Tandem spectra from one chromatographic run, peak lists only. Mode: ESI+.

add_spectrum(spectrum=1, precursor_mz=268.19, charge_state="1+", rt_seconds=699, productMz=[250.084, 250.961, 233.031, 221.987, 212.089, 190.960, 193.945, 253.209, 183.086, 224.155, 115.886, 235.921, 225.857, 215.215], ab=[100, 80, 41, 31, 14, 13, 13, 13, 12, 12, 11, 10, 10, 10])

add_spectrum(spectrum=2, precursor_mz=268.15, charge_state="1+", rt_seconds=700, productMz=[250.035, 250.920, 236.089, 233.039, 225.958, 253.058, 222.018, 240.114, 208.019, 182.984, 224.130, 170.948, 162.063, 231.982], ab=[100, 37, 24, 21, 19, 19, 15, 15, 15, 10, 9, 8, 8, 7])

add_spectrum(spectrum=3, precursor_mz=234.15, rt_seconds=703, productMz=[216.963, 192.018, 216.024, 90.888, 188.056, 104.887, 206.005, 191.084, 105.944, 178.086, 149.912, 174.031, 125.923, 219.124], ab=[100, 47, 39, 30, 18, 14, 12, 11, 11, 9, 7, 7, 7, 7])

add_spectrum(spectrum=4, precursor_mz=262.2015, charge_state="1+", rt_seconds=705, productMz=[246.020, 246.934, 221.921, 236.171, 218.060, 232.053, 208.073, 219.143, 228.079, 249.187, 189.143, 204.175, 188.068, 191.041], ab=[100, 44, 26, 20, 19, 15, 14, 10, 8, 8, 7, 6, 6, 5])

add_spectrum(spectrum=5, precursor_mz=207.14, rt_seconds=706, productMz=[188.908, 150.972, 130.893, 160.959, 132.941, 164.876, 179.006, 88.960, 147.037, 144.909, 129.067, 174.951, 192.042, 72.895], ab=[100, 53, 49, 48, 41, 27, 27, 22, 22, 19, 18, 15, 14, 13])

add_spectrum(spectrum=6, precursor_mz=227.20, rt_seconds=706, productMz=[208.977, 195.953, 169.999, 184.970, 170.923, 194.987, 167.043, 198.958, 191.008, 211.888, 157.054, 158.820, 181.061, 152.975], ab=[100, 29, 26, 20, 18, 12, 11, 10, 9, 7, 7, 5, 5, 4])

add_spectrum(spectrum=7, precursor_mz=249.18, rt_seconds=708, productMz=[230.976, 174.960, 189.003, 203.059, 205.027, 207.185, 193.053, 160.959, 220.905, 173.090, 190.962, 232.115, 165.111, 133.097], ab=[100, 19, 15, 8, 6, 6, 6, 5, 5, 5, 3, 3, 3, 3])

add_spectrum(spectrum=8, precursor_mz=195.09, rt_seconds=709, productMz=[166.977, 176.988, 137.974, 148.923, 163.078, 88.879, 132.981, 135.052, 153.003, 138.847, 179.869, 151.077, 125.011, 96.990], ab=[100, 71, 69, 29, 25, 17, 15, 14, 12, 11, 9, 7, 7, 5])

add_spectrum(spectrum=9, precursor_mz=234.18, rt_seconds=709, productMz=[217.002, 215.985, 191.971, 90.891, 188.060, 104.931, 206.155, 178.087, 142.028, 173.967, 190.979, 150.056, 201.927, 112.933], ab=[100, 47, 41, 36, 17, 17, 10, 9, 9, 8, 8, 6, 5, 4])

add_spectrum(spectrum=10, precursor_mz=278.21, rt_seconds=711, productMz=[236.006, 259.958, 234.017, 235.073, 232.037, 261.099, 249.861, 200.113, 210.010, 243.033, 222.060, 220.904, 216.219, 263.081], ab=[100, 41, 22, 14, 6, 6, 5, 5, 5, 4, 4, 3, 2, 2])

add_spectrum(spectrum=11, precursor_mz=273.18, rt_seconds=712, productMz=[255.049, 197.018, 179.114, 226.988, 241.018, 212.986, 245.064, 199.046, 258.123, 217.080, 109.075, 122.957, 229.106, 209.069], ab=[100, 69, 55, 40, 22, 18, 13, 13, 11, 11, 11, 10, 10, 10])

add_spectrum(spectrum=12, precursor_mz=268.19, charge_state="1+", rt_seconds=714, productMz=[250.018, 211.996, 250.988, 222.108, 233.056, 240.204, 235.980, 194.021, 225.924, 170.994, 208.257, 162.028, 253.055, 236.834], ab=[100, 100, 45, 30, 28, 27, 20, 17, 17, 14, 12, 11, 10, 9])

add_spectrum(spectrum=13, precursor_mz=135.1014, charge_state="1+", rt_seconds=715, productMz=[106.996, 117.008, 89.950, 102.954], ab=[100, 23, 12, 9])

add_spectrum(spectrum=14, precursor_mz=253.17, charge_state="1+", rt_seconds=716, productMz=[196.969, 235.044, 175.052, 203.002, 234.000, 217.038, 210.936, 233.002, 92.937, 171.089, 135.104, 225.150, 161.020, 140.956], ab=[100, 31, 18, 5, 4, 4, 4, 4, 3, 3, 2, 2, 2, 2])

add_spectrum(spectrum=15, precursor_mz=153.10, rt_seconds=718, productMz=[135.019, 124.904, 120.882, 110.961, 107.003, 136.041, 108.897, 94.993, 83.885, 81.047, 70.936, 92.916, 84.993, 110.027], ab=[100, 83, 82, 30, 28, 24, 21, 18, 14, 11, 10, 10, 9, 5])

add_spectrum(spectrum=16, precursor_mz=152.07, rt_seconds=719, productMz=[134.982, 134.015, 124.045, 109.971, 70.002, 105.912, 80.886, 103.877, 137.083, 121.833, 90.000], ab=[100, 38, 34, 16, 13, 11, 7, 6, 2, 2, 2])

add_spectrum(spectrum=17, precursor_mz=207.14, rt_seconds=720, productMz=[188.970, 150.982, 132.981, 130.949, 72.928, 164.997, 160.992, 174.890, 148.966, 179.030, 144.932, 147.014, 88.917, 116.881], ab=[100, 75, 47, 39, 23, 23, 22, 19, 16, 16, 15, 15, 15, 13])

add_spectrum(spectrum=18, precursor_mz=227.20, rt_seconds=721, productMz=[208.932, 169.912, 196.005, 185.051, 170.912, 199.106, 194.985, 190.970, 166.947, 156.920, 158.833, 183.058, 210.095, 184.040], ab=[100, 24, 21, 19, 13, 12, 12, 10, 8, 7, 5, 5, 5, 4])

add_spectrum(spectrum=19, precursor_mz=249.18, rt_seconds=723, productMz=[231.005, 188.957, 207.008, 174.893, 203.012, 192.976, 205.030, 172.903, 191.134, 160.899, 213.089, 147.023, 133.035, 221.022], ab=[100, 15, 12, 11, 9, 5, 5, 4, 4, 4, 4, 4, 4, 4])

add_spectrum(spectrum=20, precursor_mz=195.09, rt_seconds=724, productMz=[166.967, 176.951, 137.978, 149.013, 88.983, 132.929, 180.028, 135.024, 152.968, 162.932, 106.977, 138.992, 124.939, 178.049], ab=[100, 84, 61, 37, 31, 26, 21, 21, 18, 13, 10, 7, 6, 6])

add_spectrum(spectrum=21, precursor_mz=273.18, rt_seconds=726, productMz=[255.043, 196.962, 179.044, 226.994, 241.110, 99.900, 122.884, 213.022, 245.014, 198.972, 237.067, 108.999, 215.019, 231.032], ab=[100, 75, 40, 34, 22, 18, 12, 11, 10, 9, 8, 8, 7, 6])

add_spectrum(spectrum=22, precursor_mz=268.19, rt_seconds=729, productMz=[250.069, 212.034, 250.987, 222.042, 226.045, 235.977, 238.068, 240.084, 183.064, 206.028, 143.134, 197.915, 124.139, 232.879], ab=[100, 99, 73, 32, 27, 25, 17, 14, 14, 11, 11, 10, 10, 10])

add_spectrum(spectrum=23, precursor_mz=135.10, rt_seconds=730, productMz=[106.989, 102.975, 117.039, 71.000, 91.917], ab=[100, 46, 6, 4, 3])

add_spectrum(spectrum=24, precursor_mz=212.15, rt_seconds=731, productMz=[193.962, 169.946, 129.989, 194.930, 184.129, 125.940, 155.934, 166.158, 152.105, 82.990, 141.948, 118.940, 179.877, 134.003], ab=[100, 78, 71, 25, 25, 22, 14, 13, 12, 9, 8, 8, 7, 7])

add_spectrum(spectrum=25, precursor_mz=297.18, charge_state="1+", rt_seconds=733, productMz=[278.966, 251.012, 280.040, 268.923, 265.092, 252.971, 237.070, 240.917, 261.183, 209.139, 261.914, 223.088, 282.014, 255.091], ab=[100, 41, 24, 12, 9, 8, 7, 7, 6, 6, 6, 6, 5, 5])

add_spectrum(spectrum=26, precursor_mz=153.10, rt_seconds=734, productMz=[134.915, 120.867, 136.021, 111.025, 125.032, 94.934, 106.903, 92.947, 138.940, 109.074, 111.959, 76.917, 80.917], ab=[100, 99, 51, 43, 27, 22, 21, 19, 14, 9, 3, 2, 1])

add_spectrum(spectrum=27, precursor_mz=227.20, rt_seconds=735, productMz=[208.957, 195.968, 169.891, 184.970, 170.903, 191.153, 199.035, 194.948, 183.132, 210.074, 135.002, 181.029, 156.943, 166.951], ab=[100, 32, 27, 25, 18, 13, 13, 12, 6, 5, 5, 5, 5, 4])

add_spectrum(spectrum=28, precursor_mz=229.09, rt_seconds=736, productMz=[150.888, 210.992, 104.898, 173.009, 183.008, 201.108, 186.946, 196.968, 185.070, 212.040, 76.962, 169.050, 109.086, 122.997], ab=[100, 33, 21, 10, 8, 7, 7, 5, 4, 4, 3, 3, 3, 3])

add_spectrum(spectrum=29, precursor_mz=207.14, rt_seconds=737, productMz=[189.001, 151.014, 130.908, 132.948, 164.913, 160.968, 144.911, 88.959, 128.936, 147.012, 178.972, 72.944, 174.973, 148.975], ab=[100, 80, 52, 42, 42, 31, 22, 20, 19, 19, 18, 17, 17, 11])

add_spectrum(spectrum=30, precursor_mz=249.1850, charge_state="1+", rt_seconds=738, productMz=[231.025, 189.022, 203.007, 191.027, 174.965, 207.014, 212.981, 205.080, 193.008, 187.014, 132.957, 173.095, 161.047, 146.925], ab=[100, 11, 10, 7, 7, 6, 5, 5, 5, 4, 4, 3, 3, 2])

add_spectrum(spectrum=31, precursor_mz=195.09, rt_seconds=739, productMz=[176.894, 137.887, 166.931, 149.015, 135.087, 139.067, 153.033, 89.022, 180.017, 132.962, 163.002, 136.970, 135.961, 106.876], ab=[100, 90, 70, 38, 27, 26, 24, 24, 23, 21, 14, 11, 9, 8])

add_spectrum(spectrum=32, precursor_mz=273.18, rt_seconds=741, productMz=[255.037, 196.995, 178.952, 240.976, 226.977, 213.064, 231.023, 245.028, 100.017, 215.073, 217.033, 237.088, 101.045, 122.959], ab=[100, 42, 28, 19, 18, 13, 12, 10, 10, 7, 7, 7, 6, 6])

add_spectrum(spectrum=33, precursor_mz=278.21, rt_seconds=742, productMz=[260.052, 201.124, 246.009, 261.026, 204.012, 222.158, 209.913, 231.993, 236.171, 249.910, 233.006, 243.001, 194.975, 218.067], ab=[100, 18, 12, 12, 12, 11, 10, 9, 8, 6, 5, 4, 4, 3])

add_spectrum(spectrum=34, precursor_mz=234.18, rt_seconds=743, productMz=[216.944, 216.008, 177.982, 175.014, 192.094, 188.061, 206.083, 159.970, 198.034, 191.128, 175.996, 163.876, 172.966, 136.032], ab=[100, 65, 41, 39, 17, 15, 10, 6, 5, 5, 4, 3, 3, 3])

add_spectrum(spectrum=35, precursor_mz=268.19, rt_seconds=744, productMz=[251.002, 250.112, 232.960, 183.068, 252.967, 212.001, 215.162, 222.053, 236.044, 240.012, 199.979, 196.049, 210.058, 225.902], ab=[100, 33, 16, 13, 8, 6, 6, 5, 4, 4, 4, 4, 3, 3])

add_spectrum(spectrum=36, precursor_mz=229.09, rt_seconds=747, productMz=[150.894, 210.996, 201.132, 173.003, 185.030, 187.014, 212.101, 154.910, 183.122, 159.094, 76.906, 169.057, 193.163, 165.034], ab=[100, 23, 6, 5, 5, 4, 3, 2, 2, 2, 1, 1, 1, 1])

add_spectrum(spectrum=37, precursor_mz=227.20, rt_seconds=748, productMz=[208.981, 169.974, 195.895, 184.950, 171.016, 199.022, 157.091, 194.928, 191.029, 180.969, 163.114, 152.941, 159.014, 142.949], ab=[100, 38, 38, 29, 28, 17, 15, 13, 13, 12, 12, 8, 8, 6])

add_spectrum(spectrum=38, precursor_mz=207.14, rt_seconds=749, productMz=[188.987, 130.870, 132.883, 151.055, 164.914, 146.955, 88.877, 144.987, 148.959, 174.978, 160.898, 179.074, 72.935, 128.997], ab=[100, 36, 32, 30, 27, 16, 15, 15, 13, 12, 11, 10, 9, 8])

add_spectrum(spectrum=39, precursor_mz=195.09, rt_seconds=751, productMz=[177.019, 137.872, 166.913, 148.990, 162.973, 132.962, 179.923, 152.984, 150.974, 135.076, 159.039, 164.980, 124.925, 106.962], ab=[100, 56, 28, 21, 20, 19, 14, 13, 13, 12, 10, 9, 8, 7])

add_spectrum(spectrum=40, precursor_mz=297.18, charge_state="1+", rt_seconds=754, productMz=[279.042, 250.995, 280.116, 265.001, 208.943, 237.149, 261.088, 269.008, 255.094, 261.954, 223.038, 235.092, 194.924, 253.093], ab=[100, 20, 18, 14, 10, 10, 7, 6, 5, 5, 4, 4, 4, 4])

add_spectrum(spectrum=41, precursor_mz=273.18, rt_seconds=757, productMz=[255.031, 196.982, 227.193, 241.077, 188.983, 237.181, 215.125, 179.040, 212.969, 216.959, 229.080, 198.897, 245.051, 201.126], ab=[100, 20, 12, 10, 6, 6, 6, 6, 5, 5, 4, 4, 4, 3])

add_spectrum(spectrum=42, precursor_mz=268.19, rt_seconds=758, productMz=[251.042, 233.101, 250.035, 215.125, 134.998, 236.004, 205.000, 183.025, 170.097, 132.940, 212.156, 222.059, 149.022, 181.054], ab=[100, 16, 12, 6, 4, 3, 3, 3, 2, 2, 2, 2, 2, 2])

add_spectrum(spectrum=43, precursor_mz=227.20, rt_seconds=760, productMz=[208.995, 169.953, 195.979, 170.995, 185.031, 156.822, 194.904, 198.983, 182.999, 181.057, 191.138, 166.942, 163.065, 158.871], ab=[100, 31, 25, 18, 16, 15, 15, 14, 8, 7, 7, 7, 6, 6])

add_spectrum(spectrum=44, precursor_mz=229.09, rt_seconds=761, productMz=[150.861, 210.951, 194.163, 104.947, 186.981, 182.976, 184.906, 173.058, 201.129, 211.948, 169.038, 176.137, 196.814, 159.066], ab=[100, 92, 17, 16, 15, 12, 12, 11, 11, 10, 9, 8, 8, 7])

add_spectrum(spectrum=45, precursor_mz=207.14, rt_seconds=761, productMz=[188.939, 150.958, 130.959, 132.942, 164.932, 147.019, 174.869, 179.012, 144.987, 117.015, 129.066, 88.966, 72.924, 149.027], ab=[100, 64, 62, 42, 30, 25, 23, 23, 23, 22, 21, 21, 20, 18])

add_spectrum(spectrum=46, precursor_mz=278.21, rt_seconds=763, productMz=[260.197, 245.746, 209.937, 232.027, 219.824, 250.096, 235.878, 261.095, 263.157, 200.989, 219.170, 227.999, 242.151, 234.163], ab=[100, 36, 35, 33, 28, 22, 22, 20, 18, 18, 16, 13, 13, 12])

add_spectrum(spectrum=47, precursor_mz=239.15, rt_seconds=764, productMz=[221.037, 194.980, 211.083, 196.946, 181.967, 206.958, 164.921, 193.028, 90.925, 203.094, 132.877, 183.014, 78.003, 179.073], ab=[100, 33, 30, 29, 25, 20, 18, 16, 13, 13, 12, 11, 9, 9])

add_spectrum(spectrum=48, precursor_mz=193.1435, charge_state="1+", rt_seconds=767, productMz=[176.985, 138.001, 166.951, 132.980, 149.009, 179.977, 152.980, 134.987, 88.863, 163.071, 164.975, 178.126, 110.904, 138.968], ab=[100, 61, 35, 29, 27, 20, 19, 18, 16, 14, 13, 11, 9, 9])

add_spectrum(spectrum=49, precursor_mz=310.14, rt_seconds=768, productMz=[292.032, 292.974, 275.065, 266.088, 278.065, 254.071, 274.103, 221.936, 247.236, 252.965, 220.995, 282.180, 250.137, 264.075], ab=[100, 88, 52, 45, 37, 21, 13, 10, 8, 8, 7, 7, 7, 6])

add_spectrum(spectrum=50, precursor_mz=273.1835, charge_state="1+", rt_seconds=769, productMz=[255.056, 196.990, 240.986, 243.046, 237.116, 213.047, 188.975, 227.014, 217.059, 139.979, 180.987, 214.941, 179.021, 229.095], ab=[100, 15, 15, 14, 9, 8, 8, 7, 6, 5, 5, 5, 4, 4])

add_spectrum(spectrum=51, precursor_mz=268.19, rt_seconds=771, productMz=[251.101, 250.076, 233.072, 182.908, 134.967, 214.994, 204.954, 212.186, 222.098, 236.050, 239.990, 120.942, 207.912, 200.032], ab=[100, 19, 17, 9, 5, 4, 3, 3, 3, 2, 2, 2, 2, 2])

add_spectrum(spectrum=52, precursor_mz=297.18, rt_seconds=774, productMz=[279.093, 250.987, 280.076, 265.084, 209.073, 222.945, 269.095, 237.200, 247.152, 255.095, 282.106, 194.986, 262.072, 253.030], ab=[100, 17, 12, 6, 4, 3, 3, 3, 3, 2, 2, 2, 2, 2])

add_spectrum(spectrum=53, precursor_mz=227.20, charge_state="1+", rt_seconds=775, productMz=[208.952, 169.905, 195.990, 194.933, 185.126, 158.843, 191.040, 199.022, 170.947, 166.984, 180.948, 183.029, 157.006, 209.976], ab=[100, 45, 31, 19, 17, 14, 12, 12, 11, 7, 6, 5, 5, 4])

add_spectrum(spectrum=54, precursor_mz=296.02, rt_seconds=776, productMz=[277.916, 279.067, 249.870, 261.066, 264.115, 243.163, 281.134, 251.957], ab=[100, 30, 24, 5, 4, 2, 2, 1])

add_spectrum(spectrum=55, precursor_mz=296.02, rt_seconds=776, productMz=[215.049, 250.018, 214.042, 121.103, 150.180, 149.091, 197.121, 218.835, 185.049], ab=[100, 12, 12, 3, 3, 3, 3, 3, 3])

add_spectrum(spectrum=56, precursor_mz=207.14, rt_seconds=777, productMz=[189.028, 150.970, 132.902, 130.937, 144.979, 164.963, 192.073, 88.946, 161.043, 179.057, 147.049, 174.825, 72.951, 128.897], ab=[100, 75, 36, 32, 26, 25, 21, 19, 19, 15, 14, 13, 13, 13])

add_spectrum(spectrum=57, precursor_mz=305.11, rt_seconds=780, productMz=[168.928, 286.944, 152.907, 259.055, 288.120, 276.890, 261.084, 269.033, 245.185, 273.109, 231.019, 241.112, 204.894, 232.987], ab=[100, 86, 53, 25, 7, 7, 6, 6, 6, 5, 5, 4, 4, 4])

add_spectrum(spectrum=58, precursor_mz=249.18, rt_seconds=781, productMz=[231.008, 189.025, 203.031, 192.939, 213.036, 207.043, 190.987, 205.012, 174.999, 231.913, 173.065, 147.009, 187.151, 133.109], ab=[100, 15, 10, 7, 6, 5, 4, 4, 4, 3, 3, 2, 2, 2])

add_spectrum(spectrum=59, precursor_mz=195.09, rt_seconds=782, productMz=[176.944, 137.834, 132.969, 149.063, 167.035, 162.837, 134.905, 88.902, 152.872, 139.111, 150.966, 177.976, 96.978, 164.950], ab=[100, 87, 36, 30, 25, 22, 20, 20, 18, 17, 15, 10, 9, 8])

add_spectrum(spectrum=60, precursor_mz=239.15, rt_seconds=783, productMz=[221.010, 196.998, 181.997, 211.095, 193.047, 183.096, 202.953, 90.882, 169.012, 133.036, 208.980, 206.971, 179.101, 170.936], ab=[100, 18, 14, 13, 11, 10, 9, 7, 7, 6, 5, 4, 4, 4])

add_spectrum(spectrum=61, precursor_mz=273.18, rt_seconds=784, productMz=[255.088, 227.043, 243.020, 241.015, 189.088, 215.021, 230.883, 185.101, 196.983, 217.173, 237.006, 245.134, 212.936, 181.105], ab=[100, 21, 18, 13, 10, 7, 6, 6, 5, 5, 5, 4, 4, 4])

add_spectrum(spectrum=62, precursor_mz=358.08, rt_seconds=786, productMz=[173.937, 340.911, 339.941, 323.066, 312.052, 322.217, 314.006, 110.845, 202.156, 294.931, 316.065, 181.835, 169.065, 261.033], ab=[100, 79, 33, 28, 9, 3, 3, 3, 3, 2, 2, 2, 2, 2])

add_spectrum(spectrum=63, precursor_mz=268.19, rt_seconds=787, productMz=[251.039, 249.992, 233.109, 215.036, 109.953, 218.184, 223.929, 170.020, 183.059, 240.133, 204.918, 224.939, 209.042, 212.110], ab=[100, 24, 14, 7, 5, 5, 5, 4, 4, 4, 4, 4, 3, 3])

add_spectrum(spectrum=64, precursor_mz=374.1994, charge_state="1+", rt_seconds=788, productMz=[357.036, 329.034, 340.036, 357.846, 262.078, 339.410, 315.139, 331.084, 276.149, 343.119, 311.274, 273.053, 296.970, 347.248], ab=[100, 21, 15, 14, 8, 8, 7, 7, 6, 6, 5, 4, 3, 3])

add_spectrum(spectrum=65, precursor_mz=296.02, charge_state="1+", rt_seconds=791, productMz=[215.049, 214.042, 250.018], ab=[100, 14, 13])

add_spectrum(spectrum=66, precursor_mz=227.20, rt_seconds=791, productMz=[209.005, 170.007, 195.903, 184.918, 170.932, 190.984, 194.964, 199.004, 143.069, 158.955, 156.987, 152.904, 184.028, 183.068], ab=[100, 53, 36, 26, 25, 21, 18, 11, 9, 9, 7, 7, 6, 6])

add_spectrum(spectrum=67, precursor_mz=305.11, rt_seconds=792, productMz=[168.883, 286.961, 152.900, 259.104, 269.187, 273.158, 248.830, 263.004, 288.063, 245.088, 277.083, 261.237, 241.165, 221.232], ab=[100, 88, 69, 29, 12, 11, 8, 7, 7, 6, 6, 5, 5, 5])

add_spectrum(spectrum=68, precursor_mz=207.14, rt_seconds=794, productMz=[188.968, 150.931, 132.992, 164.932, 130.996, 160.925, 146.928, 122.902, 149.033, 144.944, 124.931, 175.040, 88.861, 192.028], ab=[100, 62, 34, 23, 21, 19, 18, 17, 16, 15, 15, 12, 12, 12])

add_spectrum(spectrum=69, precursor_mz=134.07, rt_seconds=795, productMz=[101.914, 116.139, 89.041, 106.053, 87.870, 98.000], ab=[100, 36, 21, 16, 11, 5])

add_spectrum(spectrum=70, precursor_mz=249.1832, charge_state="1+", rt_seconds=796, productMz=[231.003, 189.044, 202.940, 207.117, 213.029, 191.011, 193.075, 147.049, 175.119, 160.971, 132.944, 204.927, 167.036, 187.075], ab=[100, 15, 14, 7, 6, 6, 5, 5, 4, 4, 4, 3, 3, 3])

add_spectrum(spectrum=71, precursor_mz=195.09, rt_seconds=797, productMz=[177.010, 137.865, 148.928, 88.937, 132.942, 150.962, 135.055, 167.086, 152.956, 162.997, 125.005, 110.891, 139.045, 107.049], ab=[100, 66, 22, 21, 19, 15, 15, 10, 10, 10, 10, 6, 5, 5])

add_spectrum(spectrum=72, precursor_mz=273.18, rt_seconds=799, productMz=[255.055, 227.136, 216.968, 245.120, 213.062, 229.071, 198.919, 214.967, 243.040, 197.104, 241.006, 256.057, 230.957, 258.159], ab=[100, 65, 11, 10, 8, 7, 5, 5, 4, 4, 4, 4, 3, 3])

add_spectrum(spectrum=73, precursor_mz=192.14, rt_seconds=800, productMz=[174.003, 135.943, 156.072, 134.928, 118.876, 149.967, 121.997, 115.894, 98.005, 120.928, 163.863, 107.950, 174.924, 110.062], ab=[100, 31, 13, 12, 10, 6, 5, 4, 4, 3, 2, 2, 2, 2])

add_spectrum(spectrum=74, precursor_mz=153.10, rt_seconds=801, productMz=[94.887, 108.981, 134.911, 96.872, 106.880, 110.963, 125.003, 58.938, 82.878, 135.995, 93.072], ab=[100, 56, 49, 40, 12, 9, 5, 5, 3, 3, 2])

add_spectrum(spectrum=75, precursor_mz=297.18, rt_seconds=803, productMz=[278.974, 250.943, 279.876, 237.128, 261.112, 241.111, 254.979, 282.230, 269.101, 208.786, 253.314, 238.963, 196.932, 223.009], ab=[100, 13, 10, 3, 3, 3, 2, 2, 2, 2, 2, 2, 2, 2])

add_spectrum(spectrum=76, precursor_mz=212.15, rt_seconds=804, productMz=[170.054, 194.006, 126.050, 119.901, 118.932, 195.172, 184.064, 165.885, 179.838, 86.056, 129.947, 196.126, 196.971, 185.048], ab=[100, 94, 38, 28, 23, 20, 14, 13, 10, 9, 8, 8, 8, 7])

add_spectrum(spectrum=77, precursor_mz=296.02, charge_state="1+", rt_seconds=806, productMz=[277.921, 279.031, 249.885, 261.136, 277.290, 243.111, 268.012, 260.169, 264.103, 224.136, 254.060], ab=[100, 28, 21, 5, 3, 2, 1, 1, 1, 1, 1])

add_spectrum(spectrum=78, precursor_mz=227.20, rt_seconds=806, productMz=[209.005, 169.939, 195.945, 156.942, 195.039, 185.054, 170.978, 199.097, 158.851, 191.065, 180.901, 166.990, 209.937, 106.996], ab=[100, 42, 41, 38, 28, 20, 12, 11, 10, 8, 7, 5, 5, 5])

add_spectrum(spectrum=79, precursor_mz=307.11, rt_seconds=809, productMz=[231.070, 250.874, 288.967, 289.909, 98.873, 261.015, 279.142, 247.102, 244.212, 270.954], ab=[100, 83, 13, 10, 8, 2, 2, 2, 2, 1])

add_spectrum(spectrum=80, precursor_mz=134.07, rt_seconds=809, productMz=[101.972, 98.137, 116.846, 115.866, 89.066, 119.945, 71.917, 100.917], ab=[100, 44, 22, 16, 15, 14, 6, 3])

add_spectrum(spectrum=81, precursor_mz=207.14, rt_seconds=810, productMz=[189.046, 151.034, 133.011, 130.958, 88.943, 145.069, 123.047, 161.042, 164.871, 192.044, 72.999, 147.069, 174.858, 129.044], ab=[100, 58, 38, 28, 25, 23, 16, 15, 14, 12, 11, 11, 10, 10])

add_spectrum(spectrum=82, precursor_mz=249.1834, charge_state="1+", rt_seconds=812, productMz=[231.026, 189.001, 202.955, 175.072, 193.001, 213.061, 205.009, 206.959, 165.019, 190.966, 132.990, 146.952, 161.076, 173.035], ab=[100, 13, 11, 6, 6, 5, 5, 5, 5, 4, 4, 3, 2, 2])

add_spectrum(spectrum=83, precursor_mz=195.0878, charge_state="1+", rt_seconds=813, productMz=[176.932, 137.943, 163.025, 132.927, 167.045, 89.006, 148.983, 179.854, 150.821, 134.846, 138.911, 152.948, 135.953, 85.890], ab=[100, 82, 22, 21, 17, 16, 12, 12, 10, 10, 10, 8, 6, 6])

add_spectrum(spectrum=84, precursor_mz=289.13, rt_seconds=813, productMz=[271.065, 242.964, 224.842, 256.954, 229.047, 220.850, 215.105, 253.052, 200.960, 232.995, 247.051, 189.040, 244.894, 239.243], ab=[100, 26, 15, 13, 13, 12, 12, 9, 9, 9, 8, 8, 7, 6])

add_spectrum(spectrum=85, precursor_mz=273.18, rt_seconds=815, productMz=[227.075, 255.027, 179.957, 244.910, 213.006, 225.063, 199.065, 256.104, 178.873, 237.161, 240.884, 157.001, 229.120, 185.032], ab=[100, 49, 27, 21, 6, 5, 4, 4, 4, 4, 4, 4, 3, 3])

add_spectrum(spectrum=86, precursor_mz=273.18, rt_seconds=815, productMz=[227.179, 157.101, 180.089, 273.178, 191.169, 171.119, 145.102, 255.139, 261.280, 143.928, 63.984, 238.846], ab=[100, 27, 24, 22, 5, 5, 5, 4, 4, 3, 3, 3])

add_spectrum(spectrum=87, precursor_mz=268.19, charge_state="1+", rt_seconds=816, productMz=[250.994, 250.056, 205.081, 233.031, 215.197, 218.138, 135.999, 182.997, 253.168, 239.988, 222.038, 143.141, 109.854, 149.033], ab=[100, 63, 41, 31, 22, 22, 16, 14, 14, 10, 8, 8, 7, 6])

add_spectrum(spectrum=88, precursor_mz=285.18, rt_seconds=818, productMz=[267.023, 222.904, 224.934, 240.983, 243.107, 186.939, 239.133, 160.797, 256.992, 249.033, 253.083, 124.892, 229.024, 196.911], ab=[100, 37, 25, 18, 16, 12, 11, 11, 10, 8, 8, 6, 6, 5])

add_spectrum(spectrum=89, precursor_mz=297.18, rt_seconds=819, productMz=[279.068, 251.123, 280.092, 265.019, 223.004, 195.169, 237.106, 261.149, 254.974, 252.969, 231.262, 209.193, 201.094, 269.124], ab=[100, 16, 10, 9, 6, 5, 5, 5, 4, 4, 3, 3, 3, 2])

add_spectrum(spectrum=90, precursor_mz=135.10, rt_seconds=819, productMz=[106.918, 118.912, 103.059, 92.942, 120.878, 77.039, 117.000], ab=[100, 36, 12, 9, 5, 4, 3])

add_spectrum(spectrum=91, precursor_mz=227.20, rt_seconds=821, productMz=[209.007, 169.926, 195.926, 184.981, 157.021, 171.023, 194.927, 158.808, 198.889, 167.007, 191.069, 212.140, 209.973, 183.129], ab=[100, 59, 52, 24, 22, 19, 16, 14, 12, 11, 11, 9, 8, 6])

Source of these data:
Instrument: LTQ Orbitrap XL
Preparation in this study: LC-HRMS/MS on LTQ Orbitrap XL, positive electrospray ionization mode.
Study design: Non-target screening of polar organic contaminants in Swiss wastewater effluent using high resolution MS/MS.
Method: positive mode, LTQ Orbitrap XL
Material: wastewater effluent
Study: Characterising Swiss Wastewater with HR-MS/MS 2014
Keywords: Wastewater effluent
MassIVE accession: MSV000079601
